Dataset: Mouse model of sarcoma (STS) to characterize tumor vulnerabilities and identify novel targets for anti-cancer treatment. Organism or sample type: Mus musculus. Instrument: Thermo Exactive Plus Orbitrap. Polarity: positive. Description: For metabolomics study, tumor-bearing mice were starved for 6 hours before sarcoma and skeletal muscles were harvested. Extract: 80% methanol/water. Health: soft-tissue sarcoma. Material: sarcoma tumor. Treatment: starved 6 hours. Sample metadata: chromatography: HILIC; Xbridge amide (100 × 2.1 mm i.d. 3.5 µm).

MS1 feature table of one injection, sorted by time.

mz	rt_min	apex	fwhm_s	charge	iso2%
160.046	6.90	1.0e5	17	1	19
189.087	6.90	3.6e4	8	-	-
177.040	6.90	2.4e4	5	-	-
138.055	6.93	6.0e4	12	-	-
465.345	6.93	5.6e4	5	-	-
119.019	6.93	4.8e4	17	-	-
186.076	6.93	4.3e4	12	-	-
211.069	6.93	3.7e4	7	-	-
130.050	6.93	2.6e4	28	-	-
134.996	6.93	2.4e4	14	-	-
244.079	6.95	2.7e5	12	1	-
219.134	6.95	1.1e5	12	-	-
204.087	6.95	9.1e4	12	-	-
183.113	6.95	6.8e4	8	-	-
72.081	6.95	6.5e4	32	-	-
116.118	6.95	6.0e4	8	-	-
145.076	6.95	2.4e4	89	-	-
130.086	6.97	2.9e5	22	-	-
176.066	6.97	1.7e5	23	-	-
159.028	6.97	1.4e5	19	-	-
260.053	6.97	1.4e5	10	-	-
200.085	6.97	1.3e5	17	1	-
232.103	6.97	1.1e5	21	1	14
205.047	6.97	7.2e4	9	-	-
151.116	6.97	4.3e4	14	-	-
144.066	6.97	4.1e4	13	-	-
222.097	6.97	3.6e4	10	-	-
127.098	6.97	3.3e4	16	-	-
236.074	6.97	3.1e4	19	-	-
132.086	6.97	3.1e4	23	-	-
113.060	6.97	3.0e4	13	-	-
172.094	6.97	2.8e4	10	-	-
319.154	6.97	2.7e4	19	-	-
359.125	6.97	2.3e4	17	-	-
227.070	6.97	2.0e4	5	-	-
101.071	6.99	2.8e5	66	1	-
116.986	6.99	2.4e5	23	-	-
184.064	6.99	2.0e5	10	1	-
230.070	6.99	2.0e5	21	1	-
214.093	6.99	1.7e5	10	1	13
152.047	6.99	1.3e5	19	-	-
236.149	6.99	1.0e5	19	-	-
175.002	6.99	8.6e4	10	-	-
236.124	6.99	6.6e4	12	-	-
162.076	6.99	6.5e4	10	-	-
229.086	6.99	6.3e4	21	-	-
248.081	6.99	6.2e4	19	-	-
142.086	6.99	5.5e4	23	-	-
130.159	6.99	5.0e4	25	-	-
146.165	6.99	4.6e4	12	-	-
99.092	6.99	4.4e4	41	-	-
175.119	6.99	4.0e4	21	-	-
200.128	6.99	3.8e4	9	-	-
252.102	6.99	3.8e4	13	-	-
94.045	6.99	3.6e4	28	-	-
255.119	6.99	3.5e4	22	-	-
198.088	6.99	3.1e4	12	-	-
321.202	6.99	3.1e4	5	-	-
416.261	6.99	3.1e4	8	-	-
271.097	6.99	3.0e4	19	-	-
179.093	6.99	3.0e4	16	-	-
376.223	6.99	3.0e4	9	-	-
102.128	6.99	2.9e4	9	-	-
192.040	6.99	2.7e4	23	-	-
205.119	6.99	2.6e4	21	-	-
206.046	6.99	2.3e4	9	-	-
303.177	6.99	2.2e4	18	-	-
148.097	6.99	2.2e4	12	-	-
204.029	6.99	2.0e4	16	-	-
83.536	6.99	2.0e4	18	-	-
84.081	7.01	1.3e5	26	-	-
116.107	7.01	1.0e5	9	-	-
131.118	7.01	5.9e4	26	-	-
150.078	7.01	4.1e4	6	-	-
154.044	7.01	3.7e4	22	-	-
267.049	7.01	3.2e4	6	-	-
219.027	7.01	3.1e4	13	-	-
146.092	7.01	2.9e4	8	-	-
212.103	7.01	2.7e4	10	-	-
337.148	7.01	2.7e4	5	-	-
145.134	7.01	2.0e4	9	-	-
224.113	7.03	4.2e5	9	1	-
262.069	7.03	3.0e5	8	1	6
74.096	7.03	1.9e5	31	-	-
206.102	7.03	7.9e4	10	-	-
588.110	7.03	5.9e4	14	-	-
262.091	7.03	4.6e4	6	-	-
198.160	7.03	3.8e4	5	-	-
269.040	7.03	3.0e4	10	-	-
278.065	7.03	2.9e4	5	-	-
221.092	7.03	2.8e4	6	-	-
215.139	7.03	2.5e4	10	-	-
98.071	7.03	2.3e4	10	-	-
173.021	7.03	2.2e4	12	-	-
280.103	7.03	2.2e4	26	-	-
104.053	7.06	4.9e5	4	-	-
247.058	7.06	2.9e5	13	1	-
118.080	7.06	1.5e5	10	-	-
118.099	7.06	8.9e4	8	-	-
123.040	7.06	6.4e4	17	-	-
240.109	7.06	6.4e4	14	-	-
363.174	7.06	6.4e4	6	-	-
170.048	7.06	6.0e4	10	-	-
143.995	7.06	5.5e4	14	-	-
317.165	7.06	3.6e4	8	-	-
99.531	7.06	2.6e4	32	-	-
90.526	7.06	2.6e4	19	-	-
319.100	7.06	2.6e4	5	-	-
118.073	7.08	1.5e5	5	-	-
157.975	7.08	2.4e4	14	-	-
128.071	7.08	2.2e4	25	-	-
335.218	7.10	4.9e5	6	1	-
158.129	7.10	1.7e5	8	-	-
102.055	7.10	1.3e5	10	-	-
102.103	7.10	1.2e5	8	-	-
240.121	7.10	8.1e4	8	-	-
188.005	7.10	3.3e4	6	-	-
102.009	7.10	2.9e4	19	-	-
84.995	7.10	2.6e4	10	-	-
134.031	7.10	2.5e4	5	-	-
202.075	7.10	2.4e4	5	-	-
151.062	7.12	4.4e5	10	1	-
261.181	7.12	2.7e5	5	1	-
216.054	7.12	1.8e5	8	-	-
283.163	7.12	1.7e5	6	-	-
200.077	7.12	1.5e5	9	-	-
232.049	7.12	1.5e5	9	-	-
82.998	7.12	1.3e5	16	-	-
82.014	7.12	9.5e4	11	1	-
248.027	7.12	9.0e4	8	-	-
87.026	7.12	7.9e4	10	-	-
194.022	7.12	7.5e4	8	-	-
229.032	7.12	6.7e4	8	-	-
213.055	7.12	6.5e4	8	-	-
151.058	7.12	5.7e4	8	-	-
172.040	7.12	3.8e4	8	-	-
296.145	7.12	3.5e4	27	-	-
311.197	7.12	3.5e4	6	-	-
564.426	7.12	3.3e4	6	-	-
200.023	7.12	3.2e4	14	-	-
158.997	7.12	3.2e4	8	-	-
236.163	7.12	3.0e4	6	-	-
159.065	7.12	2.8e4	5	-	-
253.118	7.12	2.6e4	15	-	-
206.016	7.12	2.5e4	5	-	-
181.029	7.14	4.1e5	17	-	-
143.036	7.14	2.5e5	22	1	-
166.052	7.14	1.9e5	18	1	-
101.008	7.14	1.4e5	21	-	-
203.053	7.14	1.3e5	15	-	-
141.139	7.14	7.7e4	12	-	-
166.055	7.14	7.5e4	17	-	-
180.979	7.14	5.7e4	14	-	-
177.135	7.14	5.6e4	9	-	-
97.991	7.14	4.5e4	13	-	-
223.108	7.14	4.4e4	6	-	-
183.062	7.14	4.4e4	25	-	-
182.058	7.14	3.7e4	6	-	-
247.177	7.14	3.7e4	8	-	-
169.036	7.14	3.3e4	13	-	-
112.978	7.14	3.1e4	15	-	-
199.001	7.14	2.4e4	19	-	-
240.987	7.14	2.4e4	6	-	-
83.037	7.14	2.1e4	19	-	-
101.071	7.16	2.8e5	6	-	-
246.134	7.16	1.2e5	5	-	-
274.092	7.16	8.0e4	8	-	-
84.044	7.16	6.2e4	34	-	-
249.029	7.16	3.4e4	4	-	-
97.029	7.16	3.0e4	4	-	-
161.030	7.16	2.3e4	6	-	-
83.999	7.16	2.2e4	15	-	-
229.155	7.18	1.9e5	16	-	-
322.107	7.18	1.9e5	9	-	-
179.005	7.18	9.8e4	7	-	-
203.139	7.18	9.4e4	6	-	-
236.149	7.18	8.2e4	7	-	-
178.086	7.18	8.0e4	6	-	-
141.066	7.18	6.2e4	15	-	-
160.097	7.18	6.1e4	5	-	-
178.123	7.18	5.7e4	17	-	-
260.160	7.18	5.3e4	19	-	-
269.113	7.18	4.1e4	5	-	-
342.239	7.18	3.7e4	6	-	-
162.076	7.20	3.8e5	8	-	-
144.113	7.20	1.9e5	5	-	-
306.994	7.20	1.5e5	6	-	-
170.040	7.20	1.3e5	6	-	-
275.073	7.20	1.1e5	5	-	-
118.069	7.20	6.2e4	20	-	-
243.176	7.20	5.0e4	10	-	-
126.005	7.22	5.0e5	6	-	-
160.076	7.22	3.7e5	6	-	-
393.078	7.22	1.1e5	8	-	-
521.038	7.22	8.7e4	7	-	-
646.053	7.22	8.6e4	7	-	-
186.113	7.22	8.5e4	5	-	-
700.077	7.22	5.1e4	8	-	-
255.028	7.24	1.6e5	8	-	-
150.000	7.24	1.3e5	9	-	-
255.037	7.24	1.1e5	7	-	-
76.509	7.24	4.4e4	5	-	-
109.009	7.24	4.0e4	8	-	-
697.603	7.26	5.3e5	7	-	-
80.964	7.26	4.7e5	8	-	-
884.623	7.26	4.2e5	7	1	44
698.600	7.26	4.1e5	6	2	-
163.978	7.26	3.8e5	10	-	-
273.018	7.26	3.3e5	9	-	-
447.347	7.26	2.9e5	10	-	-
158.154	7.26	2.8e5	6	-	-
582.548	7.26	2.2e5	8	-	-
564.076	7.26	2.1e5	6	-	-
501.568	7.26	1.8e5	6	-	-
572.088	7.26	1.8e5	6	-	-
886.122	7.26	1.8e5	5	2	-
130.022	7.26	1.7e5	9	-	-
830.629	7.26	1.7e5	6	-	-
83.454	7.26	1.7e5	6	-	-
198.088	7.26	1.3e5	9	-	-
108.996	7.26	1.2e5	9	-	-
643.108	7.26	1.1e5	7	-	-
324.529	7.26	9.8e4	8	-	-
576.057	7.26	6.2e4	7	-	-
889.091	7.26	4.5e4	6	-	-
512.052	7.26	3.5e4	8	-	-
147.044	7.28	5.0e5	7	-	-
388.034	7.28	4.9e5	8	2	-
523.050	7.28	4.6e5	10	-	-
307.096	7.28	4.5e5	7	-	-
505.058	7.28	3.9e5	8	-	-
575.558	7.28	2.8e5	6	-	-
699.575	7.28	2.4e5	8	-	-
707.564	7.28	2.2e5	5	1	-
557.126	7.28	2.1e5	7	-	-
700.574	7.28	1.9e5	7	-	-
635.095	7.28	1.9e5	7	-	-
130.017	7.28	1.9e5	8	-	-
95.049	7.28	1.9e5	8	-	-
509.580	7.28	1.9e5	6	-	-
636.094	7.28	1.7e5	3	2	-
97.345	7.28	1.6e5	5	-	-
885.123	7.28	1.6e5	6	-	-
824.590	7.28	1.5e5	6	-	-
271.008	7.28	1.5e5	6	-	-
583.547	7.28	1.4e5	6	-	-
129.014	7.28	1.2e5	10	-	-
682.140	7.28	1.2e5	6	-	-
109.011	7.28	1.1e5	6	-	-
539.023	7.28	1.0e5	7	-	-
96.995	7.28	5.3e4	8	-	-
414.567	7.28	3.9e4	6	-	-
91.054	7.30	3.2e5	8	-	-
574.559	7.30	2.4e5	10	2	-
396.023	7.30	2.4e5	9	-	-
637.070	7.30	1.9e5	6	1	-
457.532	7.30	1.8e5	9	-	-
747.128	7.30	1.7e5	5	1	-
872.142	7.30	1.6e5	5	-	-
332.518	7.30	1.6e5	10	-	-
825.591	7.30	1.6e5	6	-	-
520.040	7.30	1.4e5	7	-	-
762.082	7.30	1.4e5	8	-	-
645.056	7.30	1.3e5	5	-	-
648.062	7.30	1.1e5	6	-	-
299.127	7.30	9.7e4	7	-	-
887.097	7.30	9.2e4	8	-	-
149.007	7.30	5.5e4	10	-	-
525.045	7.30	5.1e4	9	-	-
771.068	7.30	3.3e4	8	-	-
273.006	7.32	4.3e5	13	1	19
241.204	7.32	3.5e5	6	-	-
618.145	7.32	3.2e5	6	-	-
743.160	7.32	2.5e5	6	-	-
148.097	7.32	2.4e5	6	-	-
368.116	7.32	1.4e5	5	-	-
82.537	7.32	1.3e5	26	-	-
448.351	7.32	1.2e5	7	-	-
112.051	7.32	8.2e4	6	-	-
247.058	7.34	4.0e5	7	-	-
207.028	7.34	1.9e5	8	-	-
181.980	7.34	1.9e5	8	-	-
342.239	7.34	1.7e5	7	-	-
616.130	7.34	1.6e5	3	-	-
230.044	7.34	1.3e5	5	-	-
330.010	7.34	1.3e5	6	-	-
291.017	7.34	1.2e5	8	-	-
306.994	7.34	1.0e5	6	-	-
188.128	7.34	9.8e4	5	-	-
290.980	7.34	7.2e4	9	-	-
120.091	7.34	7.1e4	7	-	-
126.052	7.34	6.8e4	7	-	-
119.016	7.34	4.9e4	12	-	-
241.085	7.36	4.8e5	6	-	-
491.115	7.36	2.3e5	5	-	-
223.006	7.36	1.1e5	5	-	-
206.048	7.36	4.9e4	7	-	-
216.055	7.38	1.9e5	5	-	-
200.077	7.38	1.6e5	6	-	-
88.087	7.38	1.3e5	6	-	-
263.055	7.38	1.1e5	5	-	-
279.032	7.38	1.0e5	6	-	-
166.055	7.38	9.5e4	16	-	-
253.118	7.38	8.9e4	5	-	-
167.032	7.39	3.3e5	6	-	-
286.114	7.39	2.3e5	6	-	-
231.134	7.39	1.9e5	6	-	-
274.092	7.39	1.8e5	6	-	-
321.202	7.39	1.8e5	7	-	-
86.032	7.39	1.2e5	6	-	-
100.112	7.39	1.2e5	5	-	-
360.195	7.39	1.1e5	8	-	-
200.059	7.39	8.7e4	6	-	-
87.092	7.39	6.8e4	6	-	-
98.060	7.39	5.4e4	5	-	-
84.081	7.41	4.7e5	7	-	-
242.079	7.41	2.5e5	6	-	-
82.998	7.41	1.9e5	17	1	-
302.091	7.41	1.8e5	6	-	-
141.139	7.41	1.0e5	13	-	-
216.072	7.41	7.6e4	5	-	-
232.049	7.41	7.4e4	5	-	-
313.144	7.41	6.2e4	17	-	-
197.059	7.41	5.8e4	5	-	-
183.086	7.41	5.3e4	5	-	-
261.145	7.43	1.3e5	14	-	-
346.234	7.43	7.2e4	6	-	-
283.140	7.43	6.2e4	7	-	-
169.986	7.43	4.7e4	6	-	-
267.110	7.45	3.5e5	6	-	-
242.114	7.45	2.0e5	7	-	-
101.008	7.45	1.9e5	17	-	-
221.042	7.45	1.8e5	6	-	-
118.123	7.45	1.8e5	8	-	-
142.086	7.45	1.4e5	8	-	-
184.046	7.45	1.3e5	13	-	-
267.138	7.45	1.2e5	7	-	-
327.123	7.45	8.7e4	5	-	-
311.146	7.45	7.5e4	5	-	-
228.232	7.45	5.6e4	21	-	-
163.060	7.45	4.0e4	6	-	-
588.111	7.47	4.0e5	7	1	-
143.019	7.47	3.7e5	8	1	16
158.997	7.47	2.1e5	10	-	-
130.098	7.47	1.8e5	8	-	-
144.138	7.47	1.1e5	16	-	-
102.968	7.47	1.0e5	14	-	-
161.030	7.47	8.6e4	10	-	-
200.023	7.47	6.8e4	14	-	-
469.047	7.47	6.7e4	5	-	-
399.081	7.47	6.0e4	5	-	-
254.081	7.47	5.5e4	6	-	-
90.526	7.47	4.2e4	13	-	-
84.995	7.47	4.2e4	12	-	-
104.992	7.47	3.1e4	9	-	-
181.029	7.49	4.3e5	16	1	-
140.068	7.49	4.0e5	6	-	-
180.087	7.49	2.1e5	10	-	-
146.165	7.49	1.7e5	10	-	-
189.124	7.49	1.2e5	15	-	-
156.042	7.49	1.2e5	7	-	-
243.096	7.49	1.0e5	6	-	-
130.123	7.49	9.2e4	13	-	-
244.080	7.49	9.0e4	5	-	-
180.979	7.49	8.6e4	10	-	-
177.007	7.49	6.9e4	11	-	-
119.019	7.49	6.1e4	9	-	-
148.133	7.49	6.1e4	10	-	-
143.995	7.49	5.7e4	16	-	-
183.062	7.49	5.0e4	10	-	-
358.074	7.49	4.7e4	6	-	-
459.102	7.49	4.5e4	5	-	-
172.153	7.49	3.8e4	14	-	-
339.060	7.49	3.8e4	5	-	-
155.974	7.49	3.5e4	13	-	-
113.107	7.49	3.1e4	11	-	-
282.013	7.49	2.9e4	10	-	-
399.346	7.49	2.7e4	12	-	-
99.092	7.52	4.2e5	16	-	-
116.986	7.52	3.3e5	16	-	-
143.036	7.52	2.9e5	16	1	-
263.073	7.52	2.4e5	6	-	-
115.087	7.52	1.8e5	9	-	-
277.090	7.52	1.7e5	5	-	-
782.568	7.52	1.4e5	7	1	-
344.032	7.52	1.4e5	11	-	-
176.056	7.52	1.2e5	6	-	-
259.092	7.52	9.8e4	7	-	-
159.028	7.52	8.9e4	6	-	-
175.119	7.52	8.9e4	7	-	-
245.150	7.52	8.7e4	13	-	-
82.014	7.52	7.6e4	17	-	-
174.124	7.52	7.6e4	6	-	-
418.157	7.52	6.0e4	9	-	-
293.063	7.52	5.7e4	5	-	-
344.164	7.52	5.6e4	7	-	-
112.978	7.52	5.2e4	13	-	-
249.147	7.52	4.7e4	5	-	-
319.141	7.52	4.3e4	5	-	-
156.150	7.52	3.7e4	9	-	-
